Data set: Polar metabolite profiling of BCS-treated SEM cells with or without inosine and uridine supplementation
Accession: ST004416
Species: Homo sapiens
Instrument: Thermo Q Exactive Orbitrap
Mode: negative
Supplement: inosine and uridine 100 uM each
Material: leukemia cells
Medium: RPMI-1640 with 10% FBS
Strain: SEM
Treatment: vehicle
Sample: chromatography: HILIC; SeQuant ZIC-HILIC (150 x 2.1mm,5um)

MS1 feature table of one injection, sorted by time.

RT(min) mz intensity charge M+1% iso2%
13.66 370.042 4.0e4 - - -
13.66 192.031 3.2e4 - - -
13.66 383.968 2.6e4 - - -
13.68 156.003 3.3e4 - - -
13.68 311.880 3.2e4 - - -
13.68 151.053 3.2e4 - - -
13.68 216.052 2.9e4 - - -
13.68 211.019 2.9e4 - - -
13.68 334.999 2.5e4 - - -
13.68 353.037 2.5e4 - - -
13.70 401.057 2.9e4 - - -
13.72 285.025 2.9e5 1 16 -
13.72 174.964 3.6e4 - - -
13.72 94.984 2.9e4 - - -
13.72 447.042 2.1e4 - - -
13.74 382.965 1.4e5 - - -
13.74 369.008 7.9e4 - - -
13.74 363.997 3.5e4 - - -
13.76 333.047 2.1e5 1 15 -
13.76 317.015 1.2e5 - - -
13.76 173.047 3.8e4 - - -
13.76 243.015 3.1e4 - - -
13.76 379.052 2.8e4 - - -
13.76 135.021 2.5e4 - - -
13.76 277.020 2.5e4 - - -
13.76 411.963 2.4e4 - - -
13.76 200.010 2.1e4 - - -
13.78 463.073 3.7e4 - - -
13.78 157.052 2.8e4 - - -
13.78 194.047 2.8e4 - - -
13.78 333.019 2.7e4 - - -
13.78 102.020 2.6e4 - - -
13.78 164.985 2.3e4 - - -
13.78 182.994 2.1e4 - - -
13.80 276.044 3.5e4 - - -
13.80 185.156 2.6e4 - - -
13.80 347.009 2.6e4 - - -
13.82 271.009 1.2e5 - - -
13.82 225.005 3.1e4 - - -
13.82 132.032 2.4e4 - - -
13.84 335.008 5.2e4 - - -
13.84 140.984 3.9e4 - - -
13.84 293.997 3.2e4 - - -
13.84 216.993 2.8e4 - - -
13.84 116.008 2.1e4 - - -
13.84 90.028 1.9e4 - - -
13.86 541.068 1.1e5 - - -
13.86 319.013 7.3e4 - - -
13.86 356.976 5.4e4 - - -
13.86 329.015 3.5e4 - - -
13.88 228.994 1.2e5 - - -
13.88 175.018 6.9e4 - - -
13.88 315.036 6.0e4 - - -
13.88 359.062 4.3e4 - - -
13.88 239.141 3.1e4 - - -
13.88 127.042 2.9e4 - - -
13.88 92.027 2.4e4 - - -
13.90 226.997 3.3e5 - - -
13.90 444.024 3.1e4 - - -
13.90 211.019 3.1e4 - - -
13.90 341.109 3.0e4 - - -
13.90 415.052 2.4e4 - - -
13.92 126.987 3.2e4 - - -
13.92 139.011 2.1e4 - - -
13.94 301.051 5.9e4 - - -
13.94 208.987 5.8e4 - - -
13.94 171.031 3.4e4 - - -
13.94 187.062 2.7e4 - - -
13.94 461.057 2.4e4 - - -
13.94 269.212 2.0e4 - - -
13.96 196.977 4.9e5 1 8 6
13.96 293.054 9.1e4 - - -
13.96 253.002 4.3e4 - - -
13.96 169.989 2.3e4 - - -
13.96 155.948 2.0e4 - - -
13.98 183.114 1.0e6 - - -
13.98 131.084 7.5e5 1 6 -
13.98 235.079 1.1e5 - - -
13.98 231.063 3.7e4 - - -
13.98 203.021 3.3e4 - - -
13.98 210.933 2.9e4 - - -
13.98 164.029 2.9e4 - - -
13.98 235.122 2.6e4 - - -
13.98 242.962 2.6e4 - - -
14.00 369.198 1.0e5 - - -
14.00 245.087 3.8e4 - - -
14.00 188.021 3.3e4 - - -
14.00 363.996 2.8e4 - - -
14.00 449.057 2.7e4 - - -
14.00 303.062 2.6e4 - - -
14.00 116.009 2.1e4 - - -
14.00 293.063 2.0e4 - - -
14.02 138.095 1.7e5 - - -
14.02 178.061 1.3e5 - - -
14.02 442.932 9.7e4 - - -
14.02 154.064 9.2e4 - - -
14.02 156.079 8.0e4 - - -
14.02 174.103 5.3e4 - - -
14.02 281.249 3.7e4 - - -
14.02 442.963 3.1e4 - - -
14.02 236.005 2.7e4 - - -
14.02 220.147 2.7e4 - - -
14.02 277.145 2.5e4 - - -
14.02 333.019 2.5e4 - - -
14.02 210.984 2.5e4 - - -
14.02 341.073 2.3e4 - - -
14.02 135.946 1.9e4 - - -
14.04 163.075 1.0e5 - - -
14.04 211.061 4.2e4 - - -
14.04 197.997 3.8e4 - - -
14.04 347.216 3.4e4 - - -
14.04 391.180 3.3e4 - - -
14.04 371.063 2.6e4 - - -
14.04 253.077 2.3e4 - - -
14.06 111.010 5.3e5 - - -
14.06 195.087 3.1e5 1 9 -
14.06 254.016 8.6e4 - - -
14.06 175.034 6.3e4 - - -
14.06 182.110 3.8e4 - - -
14.06 136.893 3.0e4 - - -
14.06 217.977 2.8e4 - - -
14.06 459.042 2.7e4 - - -
14.08 205.095 1.0e5 - - -
14.08 175.018 6.2e4 - - -
14.08 379.206 6.2e4 - - -
14.08 273.942 4.9e4 - - -
14.08 562.972 3.6e4 - - -
14.08 445.062 2.8e4 - - -
14.08 185.156 2.4e4 - - -
14.10 187.072 3.4e4 - - -
14.10 365.009 2.7e4 - - -
14.10 381.031 2.0e4 - - -
14.12 394.986 6.1e4 - - -
14.12 189.041 3.0e4 - - -
14.12 261.025 3.0e4 - - -
14.12 175.036 2.6e4 - - -
14.12 330.980 2.5e4 - - -
14.12 201.041 2.5e4 - - -
14.14 250.145 2.5e4 - - -
14.14 131.073 2.2e4 - - -
14.16 259.046 2.0e5 1 14 -
14.16 134.896 9.7e4 - - -
14.16 199.026 3.6e4 - - -
14.16 215.004 2.8e4 - - -
14.16 398.957 2.7e4 - - -
14.16 111.030 2.4e4 - - -
14.16 567.066 2.2e4 - - -
14.16 461.057 1.8e4 - - -
14.18 135.022 2.7e4 - - -
14.18 226.182 2.6e4 - - -
14.20 277.057 2.0e5 1 15 -
14.20 274.950 6.8e4 - - -
14.20 192.912 5.7e4 - - -
14.20 207.016 4.0e4 - - -
14.20 395.000 3.0e4 - - -
14.20 118.928 2.4e4 - - -
14.20 216.052 2.3e4 - - -
14.20 135.972 2.3e4 - - -
14.20 265.056 2.1e4 - - -
14.22 116.930 5.7e5 - - -
14.22 263.041 2.7e4 - - -
14.22 270.977 2.7e4 - - -
14.22 465.052 2.6e4 - - -
14.22 431.047 2.6e4 - - -
14.22 293.997 2.5e4 - - -
14.22 123.058 2.4e4 - - -
14.22 169.027 2.2e4 - - -
14.24 254.982 8.6e5 1 7 5
14.24 117.930 7.5e4 - - -
14.24 149.010 7.0e4 - - -
14.24 252.966 3.0e4 - - -
14.24 150.003 2.3e4 - - -
14.24 269.131 2.0e4 - - -
14.26 112.939 4.8e4 - - -
14.26 130.052 2.7e4 - - -
14.26 256.940 2.3e4 - - -
14.26 289.029 2.3e4 - - -
14.30 119.000 2.5e5 - - -
14.30 309.916 2.5e4 - - -
14.30 156.003 2.5e4 - - -
14.30 164.985 2.3e4 - - -
14.30 155.011 2.2e4 - - -
14.30 343.031 2.2e4 - - -
14.32 281.249 2.4e4 - - -
14.34 112.990 2.8e5 - - -
14.34 363.996 2.7e4 - - -
14.34 235.122 2.4e4 - - -
14.34 171.031 2.3e4 - - -
14.36 190.984 3.8e4 - - -
14.36 238.892 3.0e4 - - -
14.36 177.093 2.5e4 - - -
14.36 206.047 2.2e4 - - -
14.38 114.936 3.0e4 - - -
14.38 217.977 2.7e4 - - -
14.38 151.053 2.4e4 - - -
14.40 214.072 2.0e4 - - -
14.42 373.042 1.3e5 1 19 22
14.42 267.015 3.5e4 - - -
14.42 124.005 3.0e4 - - -
14.42 94.984 2.5e4 - - -
14.42 155.948 2.4e4 - - -
14.42 210.932 2.1e4 - - -
14.42 336.869 1.9e4 - - -
14.44 507.063 8.6e4 - - -
14.44 135.047 2.3e4 - - -
14.44 166.024 2.0e4 - - -
14.46 194.907 8.2e5 - - -
14.46 195.907 1.5e5 - - -
14.46 273.883 5.9e4 - - -
14.46 175.018 4.8e4 - - -
14.46 291.953 4.4e4 - - -
14.46 383.967 2.6e4 - - -
14.46 334.998 2.5e4 - - -
14.46 258.008 2.1e4 - - -
14.46 287.953 1.9e4 - - -
14.48 183.001 2.4e4 - - -
14.50 225.005 2.4e4 - - -
14.50 329.015 2.3e4 - - -
14.50 317.015 2.0e4 - - -
14.50 245.039 2.0e4 - - -
14.52 356.026 7.3e4 - - -
14.52 168.083 2.9e4 - - -
14.52 260.918 2.5e4 - - -
14.54 111.010 4.7e5 - - -
14.54 272.883 2.1e5 - - -
14.54 494.890 4.4e4 - - -
14.54 196.904 4.0e4 - - -
14.54 257.031 3.0e4 - - -
14.54 138.943 2.8e4 - - -
14.54 503.981 2.5e4 - - -
14.54 292.892 2.5e4 - - -
14.54 166.052 2.3e4 - - -
14.54 341.109 2.1e4 - - -
14.54 269.212 2.1e4 - - -
14.54 138.972 2.1e4 - - -
14.54 363.038 2.0e4 - - -
14.54 209.010 1.9e4 - - -
14.56 389.037 3.0e4 - - -
14.56 274.880 2.9e4 - - -
14.56 293.997 2.6e4 - - -
14.56 174.939 2.2e4 - - -
14.56 533.078 2.1e4 - - -
14.56 216.052 2.1e4 - - -
14.56 456.940 2.0e4 - - -
14.58 313.020 3.3e4 - - -
14.58 492.864 2.9e4 - - -
14.58 131.025 2.0e4 - - -
14.60 157.052 3.1e4 - - -
14.60 135.972 3.1e4 - - -
14.60 135.946 2.9e4 - - -
14.60 159.068 2.8e4 - - -
14.60 184.992 2.2e4 - - -
14.60 103.041 2.2e4 - - -
14.60 132.032 2.0e4 - - -
14.60 224.057 1.9e4 - - -
14.62 381.970 1.2e5 - - -
14.62 445.062 2.1e4 - - -
14.62 531.976 2.1e4 - - -
14.64 112.990 2.4e5 - - -
14.64 391.982 2.4e4 - - -
14.64 215.020 2.3e4 - - -
14.64 139.011 2.0e4 - - -
14.64 297.917 2.0e4 - - -
14.66 141.021 1.1e5 - - -
14.66 240.052 2.0e4 - - -
14.66 385.042 2.0e4 - - -
14.68 570.998 1.1e5 - - -
14.68 468.959 2.5e4 - - -
14.68 310.902 2.2e4 - - -
14.68 150.003 2.2e4 - - -
14.70 229.977 6.5e5 1 7 -
14.70 314.006 3.5e4 - - -
14.70 395.000 3.4e4 - - -
14.70 715.944 2.6e4 - - -
14.70 240.871 2.2e4 - - -
14.70 276.017 2.2e4 - - -
14.72 384.003 1.9e5 1 23 -
14.72 479.068 5.9e4 - - -
14.72 256.978 4.5e4 - - -
14.72 121.001 2.3e4 - - -
14.72 333.019 2.1e4 - - -
14.72 251.470 2.0e4 - - -
14.74 477.052 2.6e4 - - -
14.74 112.939 2.4e4 - - -
14.74 179.036 2.1e4 - - -
14.76 275.041 8.4e4 - - -
14.76 394.986 5.9e4 - - -
14.76 280.903 5.5e4 - - -
14.76 492.932 2.9e4 - - -
14.76 175.087 2.3e4 - - -
14.76 391.033 2.3e4 - - -
14.78 254.982 8.1e5 1 6 -
14.78 185.988 2.5e5 - - -
14.78 269.212 3.3e4 - - -
14.78 572.001 2.8e4 - - -
14.78 395.178 2.4e4 - - -
14.78 586.993 2.1e4 - - -
14.78 116.008 1.9e4 - - -
14.78 127.078 1.9e4 - - -
14.80 369.004 9.0e4 - - -
14.80 320.896 5.9e4 - - -
14.80 790.941 4.6e4 - - -
14.80 238.892 3.5e4 - - -
14.80 155.990 3.4e4 - - -
14.80 325.014 3.2e4 - - -
14.80 193.025 2.8e4 - - -
14.80 381.988 2.6e4 - - -
14.80 123.022 2.0e4 - - -
14.80 210.035 1.8e4 - - -
14.82 220.937 6.4e4 - - -
14.82 305.015 4.1e4 - - -
14.82 377.037 2.9e4 - - -
14.82 171.031 2.1e4 - - -
14.82 135.021 2.1e4 - - -
14.82 137.942 2.0e4 - - -
14.82 205.000 2.0e4 - - -
14.84 258.921 2.0e5 - - -
14.84 417.068 6.0e4 - - -
14.84 170.996 4.0e4 - - -
14.84 231.973 3.2e4 - - -
14.84 379.052 2.8e4 - - -
14.84 394.757 2.4e4 - - -
14.84 501.216 2.3e4 - - -
14.84 177.093 2.3e4 - - -
14.86 289.057 2.8e4 - - -
14.86 156.956 2.7e4 - - -
14.86 206.047 2.6e4 - - -
14.88 174.964 3.2e4 - - -
14.88 197.997 3.2e4 - - -
14.88 211.019 2.9e4 - - -
14.88 144.977 2.1e4 - - -
14.90 371.975 2.3e4 - - -
14.90 194.047 2.0e4 - - -
14.92 298.914 8.5e4 - - -
14.92 143.036 3.4e4 - - -
14.92 335.902 2.7e4 - - -
14.92 187.062 2.6e4 - - -
14.92 189.042 2.5e4 - - -
14.92 298.987 2.3e4 - - -
14.92 607.940 2.1e4 - - -
14.92 184.026 1.8e4 - - -
14.96 242.962 3.1e4 - - -
14.96 140.984 2.7e4 - - -
14.96 169.027 1.9e4 - - -
14.96 234.873 1.8e4 - - -
14.98 96.960 6.5e5 - - -
14.98 218.945 4.3e4 - - -
14.98 226.182 3.6e4 - - -
14.98 127.042 3.0e4 - - -
14.98 260.918 2.8e4 - - -
14.98 488.937 2.6e4 - - -
15.00 124.005 3.7e4 - - -
15.00 503.049 3.6e4 - - -
15.00 169.989 3.0e4 - - -
15.00 492.864 2.8e4 - - -
15.00 135.047 2.8e4 - - -
15.00 151.053 2.7e4 - - -
15.00 228.161 2.6e4 - - -
15.00 210.034 2.2e4 - - -
15.00 219.941 2.1e4 - - -
15.02 111.010 4.9e5 - - -
15.02 198.955 1.6e5 - - -
15.02 428.933 3.7e4 - - -
15.02 153.993 3.4e4 - - -
15.02 401.036 2.9e4 - - -
15.02 185.156 2.9e4 - - -
15.02 164.985 2.8e4 - - -
15.02 239.141 2.6e4 - - -
15.02 281.249 2.5e4 - - -
15.02 101.036 2.5e4 - - -
15.02 237.004 2.5e4 - - -
15.02 156.003 2.2e4 - - -
15.02 139.011 2.2e4 - - -
15.02 165.032 2.1e4 - - -
15.04 378.988 2.6e5 1 19 -
15.04 112.990 2.4e5 - - -
15.04 292.982 4.2e4 - - -
15.04 427.958 4.1e4 - - -
15.04 102.742 3.7e4 - - -
15.04 147.028 2.1e4 - - -
15.04 207.031 2.1e4 - - -
15.06 432.942 8.1e4 - - -
15.08 167.977 1.1e5 - - -
15.08 410.983 1.0e5 - - -
15.08 508.927 4.7e4 - - -
15.08 185.119 3.3e4 - - -
15.08 126.987 3.1e4 - - -
15.08 235.122 2.3e4 - - -
15.08 354.878 2.2e4 - - -
15.08 380.906 1.9e4 - - -
15.10 212.974 1.5e5 - - -
15.10 410.988 1.2e5 - - -
15.10 257.925 5.3e4 - - -
15.10 410.997 5.2e4 - - -
15.10 806.936 4.3e4 - - -
15.10 153.994 2.8e4 - - -
15.10 199.955 2.7e4 - - -
15.10 263.475 2.5e4 - - -
15.10 410.915 2.3e4 - - -
15.10 147.034 2.1e4 - - -
